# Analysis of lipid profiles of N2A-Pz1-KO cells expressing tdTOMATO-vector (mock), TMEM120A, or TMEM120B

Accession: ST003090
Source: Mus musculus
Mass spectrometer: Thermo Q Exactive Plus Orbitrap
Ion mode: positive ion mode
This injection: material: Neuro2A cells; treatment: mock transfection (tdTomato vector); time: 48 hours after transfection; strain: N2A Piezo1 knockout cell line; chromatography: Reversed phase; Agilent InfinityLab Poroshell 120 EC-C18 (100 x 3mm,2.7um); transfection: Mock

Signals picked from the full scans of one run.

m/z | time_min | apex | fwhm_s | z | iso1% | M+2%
395.246 | 9.29 | 2.0e5 | 13 | - | - | -
422.274 | 9.29 | 1.2e5 | 9 | - | - | -
322.243 | 9.29 | 7.5e4 | 13 | - | - | -
399.198 | 9.29 | 3.9e5 | 12 | 1 | 22 | -
370.294 | 9.29 | 3.3e5 | 12 | 1 | 24 | -
330.300 | 9.29 | 1.9e5 | 12 | - | - | -
1029.590 | 9.29 | 8.3e4 | 5 | - | - | -
402.374 | 9.30 | 2.7e5 | 11 | 1 | 25 | -
401.378 | 9.30 | 9.1e4 | 8 | - | - | -
373.350 | 9.30 | 7.2e4 | 18 | - | - | -
307.223 | 9.31 | 1.1e5 | 7 | - | - | -
344.242 | 9.31 | 1.0e5 | 11 | - | - | -
395.355 | 9.31 | 7.9e4 | 15 | - | - | -
490.292 | 9.32 | 4.7e5 | 10 | 1 | 30 | -
509.330 | 9.32 | 1.8e5 | 6 | - | - | -
321.205 | 9.32 | 1.7e5 | 9 | - | - | -
488.274 | 9.32 | 1.4e5 | 6 | 1 | 25 | -
440.373 | 9.32 | 9.3e4 | 12 | - | - | -
339.250 | 9.32 | 9.1e4 | 9 | - | - | -
424.362 | 9.33 | 6.6e5 | 17 | - | - | -
574.453 | 9.33 | 3.1e5 | 8 | 1 | 27 | -
321.239 | 9.33 | 2.6e5 | 10 | - | - | -
588.468 | 9.33 | 1.7e5 | 7 | 1 | 42 | -
323.255 | 9.33 | 1.1e5 | 16 | - | - | -
399.357 | 9.34 | 1.4e5 | 11 | - | - | -
429.318 | 9.34 | 8.8e4 | 15 | - | - | -
592.336 | 9.35 | 3.3e5 | 7 | 1 | 37 | -
377.325 | 9.35 | 7.9e4 | 19 | - | - | -
326.268 | 9.36 | 5.0e5 | 15 | - | - | -
425.366 | 9.36 | 1.5e5 | 14 | - | - | -
331.224 | 9.36 | 1.1e5 | 12 | - | - | -
699.370 | 9.36 | 8.4e4 | 9 | - | - | -
372.346 | 9.37 | 2.5e5 | 19 | - | - | -
338.232 | 9.37 | 2.0e5 | 12 | - | - | -
534.295 | 9.38 | 6.0e5 | 13 | 1 | 27 | -
386.362 | 9.38 | 1.0e5 | 11 | - | - | -
479.331 | 9.38 | 9.0e4 | 6 | - | - | -
616.489 | 9.38 | 8.6e4 | 10 | - | - | -
397.271 | 9.39 | 4.6e5 | 16 | - | - | -
600.323 | 9.39 | 2.3e5 | 10 | - | - | -
603.298 | 9.39 | 1.4e5 | 12 | 1 | 29 | -
327.272 | 9.39 | 1.3e5 | 14 | - | - | -
1019.605 | 9.39 | 1.3e5 | 5 | 1 | 64 | -
1043.604 | 9.39 | 9.3e4 | 2 | - | - | -
625.389 | 9.39 | 8.7e4 | 13 | - | - | -
468.344 | 9.40 | 2.1e5 | 11 | - | - | -
756.464 | 9.40 | 1.2e5 | 6 | - | - | -
495.988 | 9.40 | 8.3e4 | 11 | - | - | -
394.352 | 9.41 | 3.2e5 | 19 | - | - | -
314.341 | 9.41 | 2.8e5 | 12 | 1 | 23 | -
554.392 | 9.41 | 2.0e5 | 11 | - | - | -
585.329 | 9.41 | 1.8e5 | 11 | - | - | -
610.279 | 9.41 | 1.7e5 | 9 | 1 | 33 | -
1021.621 | 9.41 | 1.4e5 | 6 | 1 | 63 | -
778.994 | 9.41 | 1.4e5 | 5 | - | - | -
478.324 | 9.41 | 1.2e5 | 8 | - | - | -
973.624 | 9.41 | 1.2e5 | 5 | 1 | 68 | -
518.823 | 9.41 | 9.1e4 | 5 | - | - | -
1024.730 | 9.41 | 8.7e4 | 5 | - | - | -
1013.652 | 9.42 | 5.4e5 | 5 | 1 | 47 | 15
594.375 | 9.42 | 1.4e5 | 7 | 1 | 37 | -
398.274 | 9.42 | 1.2e5 | 12 | - | - | -
471.307 | 9.42 | 8.3e4 | 13 | - | - | -
504.342 | 9.42 | 1.8e5 | 7 | - | - | -
999.638 | 9.42 | 1.2e5 | 13 | 1 | 64 | -
572.463 | 9.42 | 9.7e4 | 9 | - | - | -
367.320 | 9.42 | 8.5e4 | 4 | - | - | -
1039.668 | 9.43 | 5.0e5 | 5 | 1 | 69 | 26
442.294 | 9.43 | 1.5e5 | 9 | - | - | -
597.459 | 9.43 | 1.5e5 | 9 | - | - | -
792.001 | 9.43 | 1.2e5 | 3 | 2 | 82 | -
779.496 | 9.43 | 1.2e5 | 5 | - | - | -
485.503 | 9.43 | 9.5e4 | 12 | - | - | -
479.325 | 9.43 | 7.4e4 | 5 | - | - | -
623.315 | 9.44 | 5.5e5 | 10 | 1 | 31 | -
341.304 | 9.44 | 3.7e5 | 24 | 1 | 28 | -
1065.684 | 9.44 | 1.9e5 | 5 | 1 | 75 | 25
355.189 | 9.44 | 1.8e5 | 11 | - | - | -
363.310 | 9.44 | 1.4e5 | 12 | - | - | -
618.360 | 9.44 | 1.4e5 | 10 | 1 | 45 | -
385.292 | 9.44 | 1.3e5 | 3 | - | - | -
470.383 | 9.44 | 1.3e5 | 11 | - | - | -
536.306 | 9.44 | 1.1e5 | 7 | - | - | -
544.838 | 9.44 | 9.1e4 | 6 | - | - | -
610.334 | 9.44 | 8.8e4 | 7 | - | - | -
433.331 | 9.44 | 8.5e4 | 12 | - | - | -
380.336 | 9.45 | 6.0e5 | 15 | 1 | 22 | -
562.401 | 9.45 | 2.7e5 | 10 | - | - | -
576.416 | 9.45 | 2.1e5 | 13 | 1 | 43 | -
336.325 | 9.45 | 2.0e5 | 13 | - | - | -
549.354 | 9.45 | 1.7e5 | 13 | - | - | -
1045.620 | 9.45 | 1.4e5 | 14 | 1 | 94 | -
1049.654 | 9.45 | 9.9e4 | 7 | - | - | -
555.395 | 9.45 | 8.8e4 | 17 | - | - | -
469.348 | 9.45 | 8.4e4 | 9 | - | - | -
1071.636 | 9.45 | 7.8e4 | 7 | - | - | -
500.349 | 9.45 | 7.3e4 | 8 | - | - | -
492.323 | 9.46 | 3.9e5 | 10 | 1 | 40 | -
652.417 | 9.46 | 1.9e5 | 10 | 1 | 35 | -
531.328 | 9.46 | 1.7e5 | 12 | 2 | 70 | -
353.264 | 9.46 | 1.4e5 | 14 | - | - | -
663.521 | 9.46 | 1.2e5 | 11 | - | - | -
464.430 | 9.46 | 1.2e5 | 14 | - | - | -
805.606 | 9.46 | 9.8e4 | 16 | - | - | -
554.308 | 9.46 | 7.7e4 | 27 | - | - | -
444.331 | 9.46 | 7.6e4 | 18 | - | - | -
588.343 | 9.47 | 1.8e5 | 11 | - | - | -
650.401 | 9.47 | 1.0e5 | 7 | - | - | -
354.299 | 9.47 | 8.5e4 | 15 | - | - | -
377.171 | 9.47 | 7.6e4 | 9 | - | - | -
478.329 | 9.48 | 1.4e5 | 5 | - | - | -
576.329 | 9.48 | 9.6e4 | 17 | - | - | -
548.351 | 9.49 | 5.8e5 | 17 | - | - | -
350.326 | 9.49 | 3.4e5 | 20 | - | - | -
649.505 | 9.49 | 1.4e5 | 5 | - | - | -
668.375 | 9.49 | 7.3e4 | 12 | - | - | -
372.216 | 9.49 | 2.2e5 | 12 | 1 | 27 | -
383.140 | 9.49 | 1.5e5 | 10 | - | - | -
333.299 | 9.49 | 1.5e5 | 15 | - | - | -
848.629 | 9.49 | 9.9e4 | 19 | - | - | -
508.302 | 9.49 | 7.8e4 | 9 | - | - | -
543.509 | 9.49 | 7.5e4 | 6 | - | - | -
548.295 | 9.50 | 3.9e5 | 9 | - | - | -
505.348 | 9.50 | 1.1e5 | 5 | - | - | -
540.328 | 9.50 | 1.1e5 | 16 | - | - | -
563.404 | 9.50 | 1.0e5 | 8 | - | - | -
413.206 | 9.50 | 9.4e4 | 10 | - | - | -
556.323 | 9.51 | 1.9e5 | 15 | 1 | 26 | -
450.415 | 9.51 | 9.7e4 | 10 | - | - | -
355.281 | 9.51 | 9.0e4 | 16 | - | - | -
376.159 | 9.52 | 4.1e5 | 11 | - | - | -
344.352 | 9.52 | 2.2e5 | 9 | - | - | -
399.235 | 9.52 | 1.6e5 | 8 | - | - | -
761.580 | 9.52 | 1.2e5 | 15 | - | - | -
477.278 | 9.52 | 9.5e4 | 7 | - | - | -
401.381 | 9.52 | 9.4e4 | 7 | - | - | -
525.300 | 9.52 | 8.1e4 | 8 | - | - | -
724.474 | 9.53 | 1.3e5 | 7 | - | - | -
549.298 | 9.53 | 8.9e4 | 13 | - | - | -
309.241 | 9.53 | 7.5e4 | 11 | - | - | -
957.592 | 9.53 | 7.4e4 | 9 | - | - | -
589.347 | 9.53 | 7.3e4 | 6 | - | - | -
321.239 | 9.54 | 2.1e5 | 11 | - | - | -
316.284 | 9.54 | 1.9e5 | 18 | - | - | -
420.404 | 9.54 | 1.4e5 | 17 | - | - | -
423.286 | 9.54 | 1.4e5 | 15 | 1 | 23 | -
396.347 | 9.54 | 1.2e5 | 10 | - | - | -
391.130 | 9.54 | 1.0e5 | 7 | - | - | -
373.270 | 9.54 | 9.6e4 | 5 | - | - | -
474.395 | 9.54 | 8.5e4 | 7 | - | - | -
331.190 | 9.54 | 7.5e4 | 8 | - | - | -
440.279 | 9.55 | 6.4e5 | 8 | 1 | 28 | -
400.378 | 9.55 | 3.4e5 | 12 | - | - | -
368.315 | 9.55 | 2.9e5 | 10 | 1 | 27 | -
627.350 | 9.55 | 2.1e5 | 14 | - | - | -
997.621 | 9.55 | 1.8e5 | 8 | 1 | 64 | -
388.393 | 9.55 | 1.5e5 | 11 | 1 | 35 | -
426.263 | 9.55 | 1.3e5 | 9 | 1 | 42 | -
622.482 | 9.55 | 1.0e5 | 5 | - | - | -
484.261 | 9.55 | 8.6e4 | 12 | - | - | -
739.401 | 9.55 | 7.4e4 | 12 | - | - | -
398.232 | 9.55 | 6.2e5 | 11 | - | - | -
534.355 | 9.55 | 2.6e5 | 9 | 1 | 33 | -
476.275 | 9.55 | 2.4e5 | 11 | - | - | -
975.639 | 9.55 | 2.1e5 | 8 | 1 | 69 | -
1005.613 | 9.55 | 8.6e4 | 5 | - | - | -
351.329 | 9.55 | 7.8e4 | 17 | - | - | -
431.392 | 9.56 | 2.1e5 | 9 | - | - | -
384.216 | 9.56 | 1.1e5 | 10 | - | - | -
438.394 | 9.56 | 1.1e5 | 8 | - | - | -
598.371 | 9.56 | 9.5e4 | 23 | - | - | -
307.262 | 9.56 | 9.0e4 | 21 | - | - | -
462.297 | 9.56 | 7.7e4 | 5 | - | - | -
428.890 | 9.56 | 7.3e4 | 11 | - | - | -
513.318 | 9.57 | 3.7e5 | 11 | 1 | 39 | -
608.391 | 9.57 | 1.5e5 | 15 | - | - | -
363.289 | 9.57 | 1.4e5 | 6 | 1 | 28 | -
478.324 | 9.57 | 9.9e4 | 7 | - | - | -
361.234 | 9.57 | 9.8e4 | 7 | - | - | -
689.418 | 9.57 | 8.8e4 | 14 | - | - | -
622.406 | 9.57 | 8.4e4 | 11 | - | - | -
772.486 | 9.57 | 8.3e4 | 7 | - | - | -
1007.607 | 9.58 | 1.6e5 | 6 | 1 | 67 | -
495.308 | 9.58 | 1.5e5 | 11 | - | - | -
1022.625 | 9.58 | 7.7e4 | 3 | - | - | -
336.310 | 9.59 | 6.7e5 | 12 | 1 | 20 | -
666.433 | 9.59 | 5.3e5 | 13 | - | - | -
716.550 | 9.59 | 3.5e5 | 14 | - | - | -
352.261 | 9.59 | 2.2e5 | 10 | - | - | -
550.375 | 9.59 | 1.5e5 | 31 | - | - | -
494.359 | 9.59 | 1.3e5 | 9 | - | - | -
792.002 | 9.59 | 1.2e5 | 5 | - | - | -
1024.730 | 9.59 | 1.1e5 | 7 | - | - | -
628.353 | 9.59 | 9.9e4 | 9 | - | - | -
754.448 | 9.59 | 8.6e4 | 19 | - | - | -
678.433 | 9.59 | 8.0e4 | 11 | - | - | -
304.263 | 9.59 | 7.8e4 | 8 | - | - | -
668.449 | 9.60 | 5.1e5 | 13 | - | - | -
1051.749 | 9.60 | 2.3e5 | 6 | 1 | 31 | -
1025.655 | 9.60 | 2.2e5 | 12 | 1 | 67 | -
